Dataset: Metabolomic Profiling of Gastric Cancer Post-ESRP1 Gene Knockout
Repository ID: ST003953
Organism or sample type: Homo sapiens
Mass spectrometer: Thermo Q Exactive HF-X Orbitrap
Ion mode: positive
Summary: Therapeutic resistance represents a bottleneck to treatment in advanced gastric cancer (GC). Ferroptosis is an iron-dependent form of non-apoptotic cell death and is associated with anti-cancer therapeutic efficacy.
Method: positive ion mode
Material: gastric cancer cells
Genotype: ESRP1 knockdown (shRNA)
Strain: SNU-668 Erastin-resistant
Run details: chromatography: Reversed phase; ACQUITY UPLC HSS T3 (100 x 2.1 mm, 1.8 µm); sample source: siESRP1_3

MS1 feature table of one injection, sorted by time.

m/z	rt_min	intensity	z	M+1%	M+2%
102.0916	0.01	7.2e6	-	-	-
83.0859	0.01	4.1e6	-	-	-
154.9900	0.01	9.1e5	-	-	-
172.1329	0.01	7.7e5	-	-	-
83.0689	0.02	1.1e6	-	-	-
282.2785	0.02	7.5e6	1	21	-
280.2628	0.02	1.6e6	-	-	-
81.0703	0.02	2.8e6	-	-	-
98.5123	0.02	2.2e6	-	-	-
74.0969	0.02	8.2e5	-	-	-
83.0859	0.03	4.4e6	-	-	-
91.5427	0.03	1.3e6	-	-	-
256.2629	0.03	1.3e6	-	-	-
279.1584	0.04	4.3e6	-	-	-
74.0605	0.04	2.7e6	-	-	-
81.0533	0.04	1.7e6	-	-	-
85.0845	0.05	1.2e7	-	-	-
88.0761	0.05	6.9e6	-	-	-
84.0841	0.05	1.5e6	-	-	-
227.1748	0.05	9.3e5	-	-	-
94.0454	0.05	9.7e6	1	9	-
182.9849	0.05	5.3e6	-	-	-
224.1277	0.06	4.1e6	1	15	-
222.1120	0.07	2.6e6	1	16	-
84.0668	0.07	1.5e6	-	-	-
88.1125	0.08	7.8e5	-	-	-
85.0845	0.08	1.1e7	-	-	-
103.1120	0.08	1.0e7	-	-	-
94.5458	0.10	1.1e6	-	-	-
132.1018	0.10	3.1e6	-	-	-
195.1013	0.10	2.5e6	-	-	-
202.0158	0.10	1.7e6	-	-	-
102.0916	0.11	9.4e6	-	-	-
251.1636	0.11	1.1e6	-	-	-
99.5314	0.12	1.2e6	-	-	-
94.0454	0.13	8.1e6	-	-	-
100.0246	0.13	4.6e6	-	-	-
149.0232	0.15	1.2e7	-	-	-
102.0916	0.15	8.1e6	-	-	-
249.1844	0.15	2.1e6	-	-	-
95.0494	0.15	1.0e6	-	-	-
88.0761	0.16	7.1e6	-	-	-
100.0246	0.16	4.6e6	-	-	-
83.0860	0.16	4.6e6	1	10	-
84.0448	0.16	8.0e5	-	-	-
99.0807	0.18	9.9e5	-	-	-
371.1004	0.18	7.8e5	-	-	-
100.0246	0.18	4.8e6	-	-	-
88.0761	0.20	7.0e6	-	-	-
110.0089	0.21	9.2e6	-	-	-
102.0916	0.21	7.9e6	-	-	-
90.5262	0.21	3.5e6	-	-	-
445.1190	0.21	9.4e5	-	-	-
103.1120	0.21	1.0e7	-	-	-
85.1016	0.23	1.5e6	-	-	-
153.1272	0.23	8.5e5	-	-	-
223.0632	0.24	1.0e6	-	-	-
110.0089	0.25	9.5e6	-	-	-
100.0246	0.25	4.7e6	-	-	-
145.1221	0.25	1.2e6	-	-	-
102.0916	0.27	7.1e6	-	-	-
129.1274	0.27	1.0e6	-	-	-
95.0495	0.28	9.8e5	-	-	-
163.0751	0.29	2.1e6	-	-	-
102.0916	0.31	6.8e6	-	-	-
73.0653	0.31	1.8e6	-	-	-
122.1257	0.32	2.6e6	-	-	-
84.0781	0.33	1.2e6	-	-	-
87.0808	0.33	9.1e5	-	-	-
73.0473	0.34	4.0e6	-	-	-
119.0856	0.34	3.1e6	-	-	-
145.0494	0.35	1.7e6	-	-	-
102.9705	0.35	1.0e6	-	-	-
95.0494	0.35	9.2e5	-	-	-
163.1115	0.35	8.5e5	-	-	-
86.0604	0.35	7.8e5	-	-	-
84.0840	0.36	9.7e5	-	-	-
121.0648	0.36	4.2e6	-	-	-
86.9931	0.38	9.8e6	-	-	-
129.0395	0.38	6.4e6	1	16	22
91.0577	0.38	5.7e6	-	-	-
82.0656	0.38	1.3e7	-	-	-
82.0142	0.38	1.3e7	1	14	14
102.0916	0.38	7.0e6	-	-	-
94.5473	0.38	1.2e6	-	-	-
117.9906	0.38	1.2e6	-	-	-
129.0200	0.39	1.3e7	1	10	3
171.0662	0.39	1.0e7	1	14	10
73.5323	0.39	9.7e6	-	-	-
123.0404	0.39	9.0e6	1	16	15
152.0358	0.39	8.6e6	1	9	7
83.5363	0.39	7.8e6	-	-	-
146.0297	0.39	6.8e6	1	9	13
145.0344	0.39	6.5e6	1	14	10
142.0712	0.39	6.3e6	1	14	14
83.0379	0.39	6.0e6	-	-	-
111.0097	0.39	5.8e6	1	6	-
188.0766	0.39	5.5e6	-	-	-
165.0606	0.39	4.6e6	1	14	18
148.0508	0.39	4.5e6	1	13	-
